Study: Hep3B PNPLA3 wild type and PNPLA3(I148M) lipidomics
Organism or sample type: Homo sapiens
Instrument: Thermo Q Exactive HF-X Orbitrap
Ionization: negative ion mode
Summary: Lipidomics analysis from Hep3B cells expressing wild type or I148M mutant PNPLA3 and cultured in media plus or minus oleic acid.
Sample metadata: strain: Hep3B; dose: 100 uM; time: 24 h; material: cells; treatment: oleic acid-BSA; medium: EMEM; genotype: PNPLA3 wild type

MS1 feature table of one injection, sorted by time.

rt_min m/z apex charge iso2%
4.04 610.2674 4.5e4 - -
4.04 418.2808 4.4e4 - -
4.06 232.9862 3.7e5 - -
4.06 548.2968 2.1e5 1 -
4.06 293.1756 2.0e5 1 -
4.06 391.2620 1.9e5 1 34
4.06 429.2822 1.9e5 1 -
4.06 719.5639 1.9e5 1 -
4.06 455.2818 1.7e5 1 -
4.06 279.2327 1.4e5 - -
4.06 455.3183 6.1e4 - -
4.06 285.2072 5.4e4 - -
4.06 262.0746 5.3e4 - -
4.06 231.9852 4.1e4 - -
4.07 243.1599 5.0e4 - -
4.07 454.2855 4.2e4 - -
4.08 534.3559 5.0e4 - -
4.12 299.9189 5.4e4 - -
4.12 348.9539 4.3e4 - -
4.18 210.9687 4.9e4 - -
4.32 828.4056 6.7e4 1 -
4.55 582.3776 6.5e4 1 10
4.73 552.3672 7.6e4 1 -
4.80 464.3144 2.0e5 1 -
4.93 554.3827 9.3e4 1 -
4.93 299.2591 5.8e4 1 -
4.95 582.3777 1.4e5 1 7
4.96 466.3304 5.6e4 1 -
4.99 494.3252 4.1e4 1 -
5.06 222.8778 4.7e4 - -
5.16 635.4161 9.4e4 1 -
5.19 214.4911 4.3e4 - -
5.24 400.1556 6.1e4 - -
5.25 355.1582 1.7e5 1 -
5.29 407.1686 4.4e4 - -
5.30 255.2327 2.4e5 1 -
5.30 371.1529 7.2e4 - -
5.32 207.0883 7.2e4 - -
5.32 385.9386 5.9e4 - -
5.33 239.0921 9.7e4 - -
5.33 758.5879 6.9e4 - -
5.33 830.5947 5.5e4 - -
5.33 248.9450 5.2e4 - -
5.35 315.2539 4.7e4 - -
5.35 227.0922 4.5e4 - -
5.35 462.3227 4.5e4 - -
5.35 319.1158 4.0e4 - -
5.36 473.2822 2.1e5 - -
5.36 481.3322 2.1e5 - -
5.36 427.1737 4.9e4 - -
5.36 297.2434 4.9e4 - -
5.38 582.8803 1.4e5 - -
5.38 650.8682 8.3e4 - -
5.38 250.9644 6.6e4 - -
5.38 462.8795 5.5e4 - -
5.38 243.1599 4.3e4 - -
5.39 264.9343 2.0e5 - -
5.39 811.5819 2.0e5 1 -
5.39 300.9749 9.7e4 - -
5.39 210.8836 7.6e4 - -
5.39 409.3110 7.5e4 - -
5.39 262.0748 6.7e4 - -
5.39 333.0951 6.1e4 - -
5.39 227.9814 4.7e4 - -
5.39 344.9789 4.4e4 - -
5.39 280.9829 4.2e4 - -
5.39 333.9378 4.0e4 - -
5.41 816.6071 1.2e5 - -
5.41 214.4954 1.0e5 - -
5.41 236.1051 7.1e4 - -
5.41 723.6255 5.2e4 - -
5.41 624.8683 4.6e4 - -
5.42 249.9635 3.4e5 - -
5.42 304.9139 1.7e5 - -
5.42 285.2070 5.7e4 - -
5.42 556.8803 5.7e4 - -
5.42 231.9854 4.4e4 - -
5.44 212.9787 3.1e5 - -
5.44 426.1714 1.5e5 - -
5.44 738.5826 1.0e5 - -
5.44 242.9943 6.8e4 - -
5.44 862.5940 6.3e4 - -
5.44 207.9306 5.1e4 - -
5.44 233.9303 4.9e4 - -
5.44 396.8908 4.4e4 - -
5.45 271.0159 2.9e5 - -
5.45 231.9313 2.9e5 - -
5.45 294.9500 1.6e5 - -
5.45 214.4901 1.2e5 - -
5.45 981.8604 7.9e4 - -
5.45 411.2063 7.1e4 - -
5.45 618.8513 6.9e4 - -
5.45 394.8917 5.9e4 - -
5.45 466.9002 5.7e4 - -
5.45 294.1792 5.6e4 - -
5.45 297.1618 5.4e4 - -
5.45 269.2122 5.3e4 - -
5.45 453.1302 4.8e4 - -
5.45 299.2590 4.8e4 - -
5.45 211.0971 4.1e4 - -
5.47 743.5947 2.4e5 1 -
5.47 242.9433 2.4e5 - -
5.47 715.6127 2.0e5 1 24
5.47 349.2360 1.7e5 1 -
5.47 840.6219 1.6e5 1 -
5.47 297.1529 1.6e5 - -
5.47 299.9189 1.4e5 - -
5.47 760.5858 1.1e5 - -
5.47 313.2384 8.6e4 - -
5.47 457.1285 8.3e4 - -
5.47 265.1478 7.6e4 - -
5.47 492.8992 7.2e4 - -
5.47 474.2859 7.1e4 - -
5.47 379.1792 6.0e4 - -
5.47 586.4898 5.8e4 - -
5.47 242.1759 5.8e4 - -
5.47 332.9214 5.5e4 - -
5.47 204.9699 5.3e4 - -
5.47 686.8387 4.8e4 - -
5.47 781.5303 4.8e4 - -
5.47 295.2276 4.5e4 - -
5.47 215.1285 4.2e4 - -
5.47 280.9665 4.2e4 - -
5.48 316.9476 3.6e5 - -
5.48 325.1841 3.3e5 1 -
5.48 378.9182 3.2e5 - -
5.48 310.9310 3.1e5 - -
5.48 662.4221 2.8e5 1 -
5.48 446.9054 2.7e5 - -
5.48 514.8929 2.3e5 - -
5.48 357.2799 2.3e5 - -
5.48 339.1997 1.8e5 1 -
5.48 440.8884 1.6e5 - -
5.48 417.2234 1.3e5 - -
5.48 372.9014 1.3e5 - -
5.48 508.8757 1.3e5 - -
5.48 459.1286 1.1e5 - -
5.48 362.9417 1.1e5 - -
5.48 576.8634 1.1e5 - -
5.48 226.9655 9.9e4 - -
5.48 533.1434 9.8e4 - -
5.48 550.8637 9.7e4 - -
5.48 585.4865 9.4e4 - -
5.48 400.9091 8.8e4 - -
5.48 482.3355 8.7e4 - -
5.48 456.1292 8.6e4 - -
5.48 424.9116 8.5e4 - -
5.48 588.8974 8.2e4 - -
5.48 566.9046 8.2e4 - -
5.48 348.9539 7.8e4 - -
5.48 498.9181 7.8e4 - -
5.48 430.9294 7.7e4 - -
5.48 530.8670 7.1e4 - -
5.48 779.5315 6.8e4 - -
5.48 203.0597 6.4e4 - -
5.48 395.1738 5.4e4 - -
5.48 468.8963 5.2e4 - -
5.48 356.9239 5.0e4 - -
5.48 602.8753 5.0e4 - -
5.48 366.2260 4.9e4 - -
5.48 212.8813 4.9e4 - -
5.48 464.8784 4.6e4 - -
5.48 699.6051 4.4e4 - -
5.48 536.8838 4.3e4 - -
5.48 791.6135 4.1e4 - -
5.48 436.9488 3.9e4 - -
5.50 293.1758 3.4e5 - -
5.50 452.9225 1.5e5 - -
5.50 520.9100 1.1e5 - -
5.50 368.9614 1.0e5 - -
5.50 288.9365 9.5e4 - -
5.50 829.5922 8.7e4 - -
5.50 517.1485 8.5e4 - -
5.50 329.2333 6.8e4 - -
5.50 766.6213 6.5e4 - -
5.50 982.8639 6.3e4 - -
5.50 482.8766 6.2e4 - -
5.50 560.8864 6.0e4 - -
5.50 248.8880 5.6e4 - -
5.50 283.1914 4.8e4 - -
5.50 761.6008 4.7e4 - -
5.50 298.9572 4.6e4 - -
5.50 624.8685 4.2e4 - -
5.51 861.5921 2.4e5 - -
5.51 839.6186 2.2e5 - -
5.51 221.1542 8.6e4 - -
5.51 534.8874 8.1e4 - -
5.51 302.8326 5.2e4 - -
5.51 274.9767 4.7e4 - -
5.55 758.5875 6.3e4 1 -
5.91 300.0965 1.6e5 - -
5.94 533.2918 6.1e4 1 -
5.99 622.4091 7.5e4 1 -
6.00 210.9687 4.9e4 - -
6.07 534.3565 1.9e5 1 6
6.07 596.3934 1.1e5 1 -
6.10 508.3408 1.2e5 1 -
6.17 812.5854 4.3e4 - -
6.19 737.5804 7.8e4 1 -
6.23 859.5876 2.9e5 1 23
6.23 742.6322 1.3e5 - -
6.23 811.5822 9.5e4 - -
6.23 760.5857 4.5e4 1 -
6.25 793.6293 3.8e5 1 14
6.25 446.3765 1.1e5 1 -
6.25 839.6189 1.0e5 1 26
6.25 715.6132 6.8e4 1 55
6.25 743.5953 5.6e4 1 -
6.26 348.9540 5.0e4 - -
6.28 743.6353 6.4e4 1 -
6.51 229.9055 4.0e4 - -
6.55 212.9645 4.8e4 - -
6.58 314.1122 6.3e4 - -
6.61 214.4931 4.0e4 - -
6.79 494.3622 8.9e4 1 -
6.80 327.2903 4.7e4 - -
6.93 582.4139 6.2e4 1 -
7.00 839.4874 2.5e5 1 18
7.08 271.0159 2.2e5 - -
7.08 214.4919 6.2e4 - -
7.08 717.6115 4.4e4 - -
7.09 232.9863 1.8e5 - -
7.09 773.6421 5.7e4 1 -
7.09 758.5877 5.4e4 - -
7.09 588.8976 4.7e4 - -
7.11 368.9614 8.6e4 - -
7.11 743.5950 7.6e4 1 -
7.11 857.5722 4.6e4 - -
7.11 1043.0508 4.1e4 - -
7.12 839.6187 2.7e5 1 65
7.12 815.4875 1.2e5 1 -
7.12 760.5855 6.1e4 - -
7.12 207.0883 5.6e4 - -
7.12 887.6190 4.3e4 - -
7.14 309.2799 3.4e5 1 -
7.14 378.9183 1.2e5 - -
7.14 283.2642 1.2e5 1 -
7.14 715.6128 1.0e5 1 -
7.14 473.2825 7.8e4 1 -
7.14 383.1895 6.8e4 - -
7.14 399.1842 5.8e4 - -
7.14 300.9752 5.6e4 - -
7.14 355.2853 5.3e4 - -
7.14 790.6312 4.7e4 - -
7.14 362.9416 4.7e4 - -
7.14 1045.0657 4.5e4 - -
7.14 821.6605 4.4e4 - -
7.14 550.8641 4.2e4 - -
7.14 498.1532 4.1e4 - -
7.15 735.5820 3.1e5 1 39
7.15 742.6321 2.2e5 1 16
7.15 811.5824 2.0e5 1 -
7.15 789.5293 1.7e5 1 -
7.15 293.1758 1.4e5 1 -
7.15 316.9476 1.3e5 - -
7.15 520.9099 1.1e5 - -
7.15 514.8927 1.0e5 - -
7.15 446.9057 1.0e5 - -
7.15 310.9311 9.6e4 - -
7.15 452.9226 9.2e4 - -
7.15 409.2051 8.3e4 - -
7.15 425.1999 8.2e4 1 -
7.15 481.3321 8.1e4 - -
7.15 264.9343 8.1e4 - -
7.15 582.8805 5.5e4 - -
7.15 304.9141 5.4e4 - -
7.15 576.8633 5.1e4 - -
7.15 830.5940 4.5e4 - -
7.15 829.5922 4.4e4 - -
7.15 508.8759 4.3e4 - -
7.15 239.0923 4.2e4 - -
7.15 211.0971 4.0e4 - -
7.15 440.8886 4.0e4 - -
7.29 593.4060 1.1e5 1 -
7.29 661.3936 3.9e4 1 -
7.35 661.4392 4.4e4 1 -
7.38 691.5035 6.7e4 1 -
7.39 409.3111 8.7e4 1 -
7.39 202.9284 5.9e4 - -
7.41 765.4716 1.4e5 1 -
7.42 803.1974 1.1e5 - -
7.42 804.1978 8.8e4 1 -
7.42 223.0281 6.1e4 - -
7.42 239.0595 4.5e4 - -
7.44 871.1836 4.9e4 - -
7.48 1063.4458 4.0e4 - -
7.50 933.4903 2.5e5 1 17
7.50 839.6192 1.2e5 1 99
7.50 1001.4771 9.0e4 1 -
7.50 275.0763 7.0e4 - -
7.50 430.0691 5.7e4 - -
7.50 1069.4653 5.7e4 1 -
7.50 766.5240 5.6e4 - -
7.51 811.5822 1.4e5 1 -
7.51 214.4942 8.1e4 - -
7.51 348.9540 6.4e4 - -
7.51 862.5947 4.1e4 - -
7.53 300.0964 1.8e5 - -
7.53 210.9687 5.4e4 - -
7.53 773.6417 4.6e4 - -
7.56 650.4404 1.2e5 1 -
7.57 429.3376 4.6e4 - -
7.60 562.3877 3.0e5 1 7
7.62 717.5191 2.1e5 1 10
7.69 694.4668 4.1e4 1 -
7.74 536.3719 1.7e5 1 -
7.85 717.4717 1.4e5 1 13
7.92 885.4900 4.2e4 1 -
7.94 843.5180 1.6e5 1 21
8.00 767.4874 8.8e4 1 -
8.12 782.5341 4.0e4 - -
8.14 743.4873 2.3e5 1 -
8.17 705.5192 1.4e5 1 -
8.17 901.5445 4.7e4 1 -
8.20 837.5294 5.6e4 1 -
8.23 829.4874 5.3e4 1 -
8.23 866.5560 4.4e4 - -
8.24 805.5031 3.5e5 1 16
8.24 842.5555 1.1e5 1 -
8.29 843.5185 3.4e5 1 18
8.29 868.5704 6.1e4 - -
8.31 766.5246 4.5e4 1 -
8.37 228.9054 3.8e5 - -
8.37 754.5031 4.7e4 1 -
8.38 861.4900 5.3e4 1 -
8.40 855.5031 1.6e5 1 -
8.40 763.5612 1.1e5 1 -
8.40 690.4506 7.4e4 - -
8.41 691.4555 9.0e4 1 -
8.41 820.5708 8.6e4 1 -
8.43 229.9054 5.2e4 - -
8.44 1269.7318 6.1e4 1 -
8.48 780.5184 8.4e4 1 -
8.49 314.1121 6.6e4 - -
8.51 520.3771 1.9e5 1 -
8.51 731.5344 8.9e4 1 -
8.51 804.5189 6.5e4 1 -
8.52 731.4881 7.3e4 1 -
8.52 837.4894 4.0e4 - -
8.55 1040.6374 1.4e5 1 27
8.55 856.5067 6.4e4 - -
8.55 764.4990 5.3e4 1 -
8.55 945.2023 5.1e4 1 64
8.57 920.5961 9.1e4 1 -
8.57 678.4509 5.5e4 - -
8.57 355.3218 5.3e4 - -
8.57 212.9645 5.1e4 - -
8.57 492.3824 4.0e4 - -
8.62 761.5455 2.8e5 1 -
8.63 708.4608 2.2e5 1 13
8.63 805.4871 1.1e5 1 -
8.66 212.9104 2.3e5 - -
8.66 1370.7790 4.0e4 1 -
8.69 522.3933 6.3e4 - -
8.71 869.5336 3.1e5 1 22
8.71 743.4869 2.3e5 1 -
8.71 329.0325 1.9e5 - -
8.71 411.3841 5.0e4 - -
8.72 717.4715 1.4e5 1 -
8.72 901.5448 9.8e4 1 -
8.74 666.4506 1.0e5 - -
8.74 691.5549 8.5e4 - -
8.74 872.5432 6.7e4 - -
8.74 218.8775 6.5e4 - -
8.74 594.4353 6.4e4 - -
8.74 758.5060 5.3e4 - -
8.74 297.0590 4.6e4 - -
8.74 693.4713 4.6e4 - -
8.75 667.4543 7.7e4 - -
8.75 236.9298 7.1e4 - -
8.75 221.8784 5.8e4 - -
8.77 1167.6999 2.1e5 1 28
8.77 610.4453 1.4e5 - -
8.77 861.4901 8.6e4 - -
8.77 344.9789 8.2e4 - -
8.78 718.5744 1.9e5 - -
8.78 214.4928 1.1e5 - -
8.78 220.8771 9.7e4 - -
8.78 842.5561 7.3e4 1 -
8.78 359.0708 5.0e4 - -
8.78 243.1601 4.3e4 - -
8.80 1066.6529 3.8e5 1 22
8.80 890.5169 1.6e5 - -
8.80 216.8792 8.3e4 - -
8.80 264.9342 8.2e4 - -
8.80 238.9317 4.1e4 - -
8.81 222.8778 1.4e5 - -
8.83 248.9726 2.3e5 - -
8.83 816.5648 1.2e5 1 -
8.83 807.5183 1.0e5 - -
8.84 280.9827 7.1e4 - -
8.84 250.9644 6.5e4 - -
8.86 455.4101 5.5e4 - -
8.86 299.2589 5.1e4 - -
8.87 795.6351 2.0e5 - -
8.87 815.5615 1.9e5 - -
8.87 825.5383 6.7e4 - -
8.87 297.2433 6.0e4 - -
8.89 294.9502 1.2e5 - -
8.89 1153.4374 7.7e4 - -
